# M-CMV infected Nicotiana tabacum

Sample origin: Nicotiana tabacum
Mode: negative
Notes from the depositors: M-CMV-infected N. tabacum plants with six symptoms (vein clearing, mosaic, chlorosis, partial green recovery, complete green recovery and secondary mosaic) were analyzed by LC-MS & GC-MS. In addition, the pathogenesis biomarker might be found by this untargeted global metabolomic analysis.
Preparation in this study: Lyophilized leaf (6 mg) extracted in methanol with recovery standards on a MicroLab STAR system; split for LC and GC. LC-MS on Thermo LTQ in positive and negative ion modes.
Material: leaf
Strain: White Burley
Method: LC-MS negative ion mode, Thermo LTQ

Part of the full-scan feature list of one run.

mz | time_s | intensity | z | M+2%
887.0 | 318 | 1.5e3 | - | -
466.5 | 318 | 1.4e3 | - | -
943.4 | 318 | 1.4e3 | - | -
467.5 | 318 | 1.3e3 | - | -
607.2 | 318 | 1.3e3 | - | -
746.5 | 318 | 1.2e3 | - | -
176.2 | 318 | 9.6e2 | - | -
505.5 | 318 | 2.5e3 | - | -
370.5 | 318 | 1.9e3 | - | -
439.4 | 318 | 1.9e3 | - | -
287.3 | 318 | 1.6e3 | - | -
891.6 | 318 | 1.2e3 | - | -
889.4 | 318 | 1.1e3 | - | -
912.8 | 318 | 6.2e3 | - | -
355.3 | 318 | 4.0e3 | - | -
682.0 | 318 | 3.4e3 | - | -
681.3 | 318 | 3.0e3 | - | -
612.7 | 318 | 2.0e3 | - | -
755.4 | 318 | 1.5e3 | - | -
463.5 | 318 | 1.1e3 | - | -
778.6 | 318 | 8.8e2 | - | -
225.2 | 319 | 6.4e3 | - | -
671.4 | 319 | 6.0e3 | - | -
657.2 | 319 | 5.8e3 | - | -
673.5 | 319 | 2.3e3 | - | -
741.7 | 319 | 1.9e3 | - | -
566.4 | 319 | 1.2e3 | - | -
239.3 | 319 | 5.0e3 | - | -
237.3 | 319 | 4.8e3 | - | -
796.7 | 319 | 4.6e3 | - | -
544.8 | 319 | 4.3e3 | - | -
111.2 | 319 | 4.0e3 | - | -
352.4 | 319 | 3.7e3 | - | -
475.5 | 319 | 2.7e3 | - | -
170.1 | 319 | 2.6e3 | - | -
674.6 | 319 | 2.5e3 | - | -
861.4 | 319 | 2.4e3 | - | -
944.3 | 319 | 1.8e3 | - | -
806.6 | 319 | 1.7e3 | - | -
487.5 | 319 | 1.4e3 | - | -
399.4 | 320 | 5.9e3 | - | -
303.1 | 320 | 5.8e3 | - | -
449.5 | 320 | 5.2e3 | - | -
628.9 | 320 | 4.1e3 | - | -
545.3 | 320 | 4.0e3 | - | -
666.5 | 320 | 3.7e3 | - | -
448.7 | 320 | 3.7e3 | - | -
910.7 | 320 | 3.3e3 | 1 | -
732.4 | 320 | 3.0e3 | - | -
207.2 | 320 | 3.0e3 | - | -
174.1 | 320 | 2.3e3 | - | -
694.5 | 320 | 2.3e3 | - | -
274.3 | 320 | 2.2e3 | - | -
898.3 | 320 | 2.2e3 | - | -
968.6 | 320 | 1.9e3 | - | -
781.5 | 320 | 1.7e3 | - | -
675.9 | 320 | 1.5e3 | - | -
424.3 | 320 | 1.5e3 | - | -
232.2 | 320 | 1.1e3 | - | -
855.5 | 320 | 1.1e3 | - | -
810.7 | 320 | 8.4e2 | - | -
667.5 | 320 | 6.0e3 | - | -
397.4 | 320 | 4.9e3 | - | -
529.5 | 320 | 4.9e3 | - | -
378.3 | 320 | 2.7e3 | - | -
306.4 | 320 | 2.7e3 | - | -
492.0 | 320 | 2.2e3 | - | -
639.5 | 320 | 1.9e3 | - | -
723.2 | 320 | 1.5e3 | - | -
992.8 | 320 | 9.2e2 | - | -
686.4 | 320 | 8.6e2 | - | -
512.8 | 321 | 6.7e3 | - | -
383.1 | 321 | 4.4e3 | - | -
109.0 | 321 | 4.3e3 | - | -
305.3 | 321 | 4.2e3 | - | -
631.4 | 321 | 3.7e3 | - | -
515.2 | 321 | 2.8e3 | - | -
745.2 | 321 | 2.3e3 | - | -
489.8 | 321 | 1.6e3 | - | -
410.6 | 321 | 1.3e3 | - | -
625.5 | 321 | 1.2e3 | - | -
687.7 | 321 | 1.1e3 | - | -
775.5 | 321 | 5.7e3 | - | -
356.9 | 321 | 4.4e3 | - | -
644.8 | 321 | 4.1e3 | - | -
132.1 | 321 | 1.4e3 | - | -
126.0 | 321 | 1.2e3 | - | -
523.5 | 321 | 1.1e3 | - | -
784.7 | 321 | 9.6e2 | - | -
989.0 | 321 | 6.4e3 | - | -
527.4 | 321 | 5.6e3 | 1 | -
263.3 | 321 | 5.6e3 | - | -
693.6 | 321 | 1.9e3 | - | -
747.5 | 321 | 1.8e3 | - | -
917.5 | 321 | 1.8e3 | - | -
203.1 | 321 | 1.7e3 | - | -
859.5 | 321 | 1.3e3 | - | -
363.4 | 321 | 1.3e3 | - | -
615.4 | 322 | 6.2e3 | - | -
371.2 | 322 | 5.8e3 | - | -
757.0 | 322 | 4.9e3 | - | -
474.5 | 322 | 3.1e3 | - | -
365.3 | 322 | 2.6e3 | - | -
416.7 | 322 | 1.9e3 | - | -
743.3 | 322 | 1.8e3 | - | -
894.5 | 322 | 1.7e3 | - | -
490.7 | 322 | 1.7e3 | - | -
489.3 | 322 | 1.6e3 | - | -
846.7 | 322 | 1.4e3 | - | -
851.3 | 322 | 1.3e3 | - | -
749.0 | 322 | 1.3e3 | - | -
503.5 | 322 | 1.3e3 | - | -
922.8 | 322 | 4.4e3 | - | -
370.7 | 322 | 2.7e3 | - | -
622.9 | 322 | 2.3e3 | - | -
436.7 | 322 | 2.0e3 | - | -
689.3 | 322 | 1.3e3 | - | -
971.6 | 322 | 1.0e3 | - | -
275.3 | 323 | 3.7e3 | - | -
384.6 | 323 | 2.5e3 | - | -
805.5 | 323 | 2.0e3 | - | -
629.4 | 323 | 6.4e3 | - | -
481.4 | 323 | 6.3e3 | - | -
421.4 | 323 | 6.3e3 | - | -
314.5 | 323 | 3.2e3 | - | -
651.0 | 323 | 3.2e3 | - | -
887.5 | 323 | 3.1e3 | - | -
724.8 | 323 | 2.6e3 | - | -
141.1 | 323 | 2.6e3 | - | -
553.5 | 323 | 2.2e3 | - | -
699.5 | 323 | 2.0e3 | - | -
434.6 | 323 | 1.8e3 | - | -
533.6 | 323 | 1.8e3 | - | -
514.7 | 323 | 1.7e3 | - | -
586.5 | 324 | 6.7e3 | 1 | -
239.3 | 324 | 6.3e3 | - | -
396.1 | 324 | 3.0e3 | - | -
515.5 | 324 | 2.7e3 | - | -
585.5 | 324 | 2.0e3 | - | -
904.5 | 324 | 1.8e3 | - | -
711.5 | 324 | 1.8e3 | - | -
142.1 | 324 | 1.7e3 | - | -
261.2 | 324 | 1.6e3 | - | -
358.2 | 324 | 1.6e3 | - | -
406.4 | 324 | 6.1e3 | - | -
737.6 | 324 | 5.4e3 | 1 | -
323.2 | 324 | 5.2e3 | - | -
966.0 | 324 | 4.4e3 | - | -
771.7 | 324 | 3.6e3 | - | -
169.1 | 324 | 3.1e3 | - | -
739.6 | 324 | 3.1e3 | - | -
892.8 | 324 | 2.5e3 | - | -
643.7 | 324 | 2.5e3 | - | -
873.1 | 324 | 2.4e3 | - | -
563.6 | 324 | 1.3e3 | - | -
755.6 | 325 | 4.0e3 | 1 | -
337.4 | 325 | 3.7e3 | - | -
497.4 | 325 | 3.0e3 | - | -
423.5 | 325 | 2.7e3 | - | -
779.7 | 325 | 2.3e3 | - | -
493.5 | 325 | 2.1e3 | - | -
427.6 | 325 | 1.9e3 | - | -
797.7 | 325 | 1.8e3 | - | -
463.5 | 325 | 1.5e3 | - | -
951.4 | 325 | 1.4e3 | - | -
717.1 | 325 | 4.9e3 | - | -
683.6 | 325 | 4.5e3 | - | -
356.5 | 325 | 2.8e3 | - | -
725.4 | 325 | 2.5e3 | 1 | -
93.9 | 325 | 1.4e3 | - | -
785.6 | 325 | 1.2e3 | - | -
773.8 | 325 | 6.8e3 | - | -
464.2 | 325 | 2.7e3 | - | -
867.0 | 325 | 2.0e3 | - | -
282.3 | 325 | 1.9e3 | - | -
807.6 | 325 | 1.7e3 | - | -
702.9 | 325 | 1.5e3 | - | -
662.5 | 325 | 1.5e3 | - | -
203.2 | 325 | 1.4e3 | - | -
565.5 | 325 | 1.3e3 | - | -
491.2 | 325 | 1.2e3 | - | -
529.5 | 326 | 6.7e3 | - | -
641.6 | 326 | 6.6e3 | - | -
627.7 | 326 | 6.1e3 | - | -
286.3 | 326 | 4.1e3 | - | -
651.8 | 326 | 3.5e3 | - | -
638.7 | 326 | 3.4e3 | - | -
442.6 | 326 | 3.2e3 | - | -
407.9 | 326 | 3.2e3 | - | -
972.2 | 326 | 3.2e3 | - | -
456.7 | 326 | 3.2e3 | - | -
664.9 | 326 | 3.2e3 | - | -
610.6 | 326 | 2.8e3 | - | -
108.1 | 326 | 2.0e3 | - | -
495.5 | 326 | 2.0e3 | - | -
974.5 | 326 | 1.8e3 | - | -
529.3 | 326 | 5.7e3 | - | -
728.7 | 326 | 4.8e3 | 1 | -
441.7 | 326 | 4.2e3 | - | -
639.5 | 326 | 3.1e3 | - | -
625.3 | 326 | 2.2e3 | - | -
688.1 | 326 | 1.8e3 | - | -
287.3 | 326 | 1.8e3 | - | -
542.5 | 326 | 1.5e3 | - | -
476.6 | 327 | 5.5e3 | - | -
771.1 | 327 | 4.8e3 | - | -
380.5 | 327 | 4.1e3 | - | -
391.3 | 327 | 3.4e3 | - | -
668.6 | 327 | 3.0e3 | - | -
727.5 | 327 | 2.9e3 | - | -
541.5 | 327 | 2.4e3 | - | -
581.5 | 327 | 1.6e3 | - | -
943.8 | 327 | 1.3e3 | - | -
106.2 | 327 | 6.2e3 | - | -
664.5 | 327 | 4.0e3 | - | -
753.5 | 327 | 3.9e3 | - | -
335.5 | 327 | 2.9e3 | - | -
467.5 | 327 | 2.3e3 | - | -
479.5 | 327 | 2.1e3 | - | -
535.5 | 327 | 2.1e3 | - | -
733.8 | 327 | 1.9e3 | - | -
523.5 | 327 | 1.6e3 | - | -
437.6 | 327 | 1.6e3 | - | -
498.5 | 327 | 1.3e3 | - | -
334.5 | 327 | 5.3e3 | - | -
363.3 | 327 | 4.1e3 | - | -
381.5 | 327 | 3.6e3 | - | -
681.7 | 327 | 2.8e3 | - | -
465.7 | 327 | 2.8e3 | - | -
696.7 | 327 | 2.0e3 | - | -
705.1 | 327 | 2.0e3 | - | -
837.7 | 327 | 1.8e3 | - | -
806.7 | 327 | 1.7e3 | - | -
890.0 | 327 | 1.6e3 | - | -
139.0 | 327 | 1.4e3 | - | -
661.7 | 328 | 5.3e3 | - | -
362.9 | 328 | 4.5e3 | - | -
666.9 | 328 | 3.6e3 | - | -
465.3 | 328 | 2.8e3 | - | -
818.8 | 328 | 2.8e3 | - | -
100.2 | 328 | 2.7e3 | - | -
885.7 | 328 | 2.2e3 | - | -
617.4 | 328 | 1.8e3 | - | -
231.2 | 328 | 1.5e3 | - | -
439.5 | 328 | 1.4e3 | - | -
957.4 | 328 | 7.0e3 | 1 | -
250.3 | 328 | 2.4e3 | - | -
693.3 | 328 | 2.3e3 | - | -
382.7 | 328 | 1.8e3 | - | -
814.6 | 328 | 1.8e3 | - | -
350.4 | 328 | 1.8e3 | - | -
343.4 | 329 | 4.7e3 | - | -
779.7 | 329 | 4.2e3 | - | -
160.3 | 329 | 3.6e3 | - | -
887.5 | 329 | 3.4e3 | - | -
663.8 | 329 | 3.1e3 | - | -
758.3 | 329 | 2.9e3 | - | -
707.0 | 329 | 2.1e3 | - | -
857.9 | 329 | 1.4e3 | - | -
599.5 | 329 | 1.1e3 | - | -
777.5 | 329 | 7.0e3 | - | -
499.5 | 329 | 4.3e3 | - | -
512.3 | 329 | 3.0e3 | - | -
959.6 | 329 | 2.6e3 | - | -
902.7 | 329 | 2.4e3 | - | -
812.6 | 329 | 2.1e3 | - | -
471.5 | 329 | 1.8e3 | - | -
370.6 | 330 | 4.6e3 | - | -
688.5 | 330 | 3.6e3 | - | -
752.7 | 330 | 2.5e3 | - | -
901.5 | 330 | 2.2e3 | - | -
261.3 | 330 | 1.7e3 | - | -
965.0 | 330 | 1.1e3 | - | -
367.4 | 330 | 5.7e3 | - | -
328.9 | 330 | 4.9e3 | - | -
625.0 | 330 | 4.1e3 | - | -
743.6 | 330 | 2.8e3 | - | -
784.4 | 330 | 2.7e3 | - | -
672.9 | 330 | 2.6e3 | - | -
742.8 | 330 | 2.6e3 | - | -
684.5 | 330 | 6.3e3 | 1 | -
248.4 | 330 | 6.2e3 | - | -
396.4 | 330 | 5.6e3 | - | -
698.6 | 330 | 5.2e3 | - | -
615.4 | 330 | 4.9e3 | - | -
292.4 | 330 | 4.8e3 | - | -
557.6 | 330 | 4.6e3 | - | -
614.5 | 330 | 4.6e3 | - | -
397.2 | 330 | 4.6e3 | - | -
778.8 | 330 | 3.1e3 | - | -
951.4 | 330 | 2.7e3 | 1 | -
906.5 | 330 | 2.5e3 | - | -
928.7 | 330 | 1.9e3 | - | -
883.8 | 330 | 1.6e3 | - | -
556.5 | 331 | 7.0e3 | - | -
673.7 | 331 | 6.4e3 | - | -
920.7 | 331 | 6.0e3 | 1 | -
909.4 | 331 | 5.4e3 | - | -
766.6 | 331 | 4.9e3 | 1 | -
423.1 | 331 | 4.0e3 | 1 | -
146.1 | 331 | 3.8e3 | - | -
678.4 | 331 | 3.8e3 | - | -
371.3 | 331 | 3.7e3 | - | -
689.6 | 331 | 3.3e3 | - | -
966.1 | 331 | 2.8e3 | - | -
782.6 | 331 | 2.6e3 | - | -
955.6 | 331 | 2.4e3 | - | -
582.6 | 331 | 2.4e3 | - | -
585.6 | 331 | 2.2e3 | - | -
638.9 | 331 | 2.1e3 | - | -
258.4 | 331 | 2.1e3 | - | -
414.8 | 331 | 1.8e3 | - | -
195.1 | 331 | 1.3e3 | - | -
944.4 | 331 | 1.2e3 | - | -
597.6 | 331 | 5.8e3 | - | -
487.4 | 331 | 5.0e3 | - | -
415.3 | 331 | 4.7e3 | - | -
778.5 | 331 | 3.3e3 | - | -
226.3 | 331 | 3.0e3 | - | -
96.3 | 331 | 2.9e3 | - | -
408.1 | 331 | 2.9e3 | - | -
780.7 | 331 | 2.7e3 | 1 | -
708.7 | 331 | 1.9e3 | - | -
453.6 | 331 | 1.7e3 | - | -
626.8 | 332 | 6.5e3 | - | -
632.7 | 332 | 6.0e3 | - | -
407.5 | 332 | 5.7e3 | - | -
751.5 | 332 | 5.6e3 | - | -
111.2 | 332 | 4.5e3 | - | -
916.4 | 332 | 3.7e3 | - | -
177.1 | 332 | 3.7e3 | - | -
889.0 | 332 | 3.4e3 | - | -
664.2 | 332 | 3.3e3 | - | -
523.4 | 332 | 2.7e3 | - | -
264.3 | 332 | 2.5e3 | - | -
588.6 | 332 | 2.3e3 | - | -
905.7 | 332 | 2.3e3 | - | -
616.8 | 332 | 1.9e3 | - | -
750.6 | 332 | 6.5e3 | - | -
765.7 | 332 | 6.3e3 | - | -
321.3 | 332 | 5.6e3 | - | -
903.8 | 332 | 5.0e3 | 1 | -
771.7 | 332 | 4.2e3 | - | -
910.4 | 332 | 4.1e3 | - | -
859.5 | 332 | 4.1e3 | - | -
665.1 | 332 | 3.3e3 | - | -
732.7 | 332 | 3.1e3 | - | -
784.7 | 332 | 3.0e3 | - | -
385.3 | 332 | 2.9e3 | - | -
687.5 | 332 | 2.9e3 | - | -
668.3 | 332 | 2.9e3 | - | -
785.6 | 332 | 2.8e3 | - | -
756.7 | 332 | 2.7e3 | - | -
695.5 | 332 | 2.7e3 | - | -
425.4 | 332 | 2.6e3 | - | -
783.7 | 332 | 2.6e3 | - | -
685.8 | 332 | 2.5e3 | - | -
545.8 | 332 | 2.4e3 | - | -
497.4 | 332 | 2.2e3 | - | -
352.1 | 332 | 2.1e3 | - | -
754.4 | 332 | 2.1e3 | - | -
879.8 | 332 | 2.1e3 | - | -
324.4 | 332 | 1.8e3 | - | -
981.5 | 332 | 1.6e3 | - | -
862.0 | 332 | 1.5e3 | - | -
509.4 | 332 | 6.2e3 | - | -
128.0 | 332 | 6.1e3 | - | -
887.2 | 332 | 4.3e3 | - | -
273.0 | 332 | 4.2e3 | - | -
423.5 | 332 | 3.5e3 | - | -
478.5 | 332 | 2.9e3 | - | -
300.5 | 332 | 2.7e3 | - | -
589.5 | 332 | 2.5e3 | - | -
863.4 | 332 | 2.4e3 | - | -
631.3 | 332 | 2.4e3 | - | -
432.7 | 332 | 2.2e3 | - | -
479.6 | 332 | 2.1e3 | - | -
811.7 | 332 | 2.0e3 | - | -
701.6 | 332 | 2.0e3 | - | -
810.7 | 332 | 1.9e3 | - | -
174.1 | 332 | 1.7e3 | - | -
460.8 | 333 | 7.2e3 | - | -
138.1 | 333 | 6.9e3 | - | -
183.1 | 333 | 5.5e3 | - | -
830.1 | 333 | 5.2e3 | - | -
699.6 | 333 | 4.3e3 | - | -
752.5 | 333 | 3.3e3 | - | -
787.7 | 333 | 3.3e3 | - | -
420.4 | 333 | 3.2e3 | - | -
98.2 | 333 | 3.0e3 | - | -
298.4 | 333 | 2.7e3 | - | -
797.4 | 333 | 2.5e3 | - | -
850.7 | 333 | 2.4e3 | - | -
182.2 | 333 | 2.4e3 | - | -
951.6 | 333 | 2.3e3 | - | -
442.7 | 333 | 2.2e3 | - | -
142.2 | 333 | 2.2e3 | - | -
679.5 | 333 | 2.1e3 | - | -
388.8 | 333 | 2.0e3 | - | -
376.4 | 333 | 1.8e3 | - | -
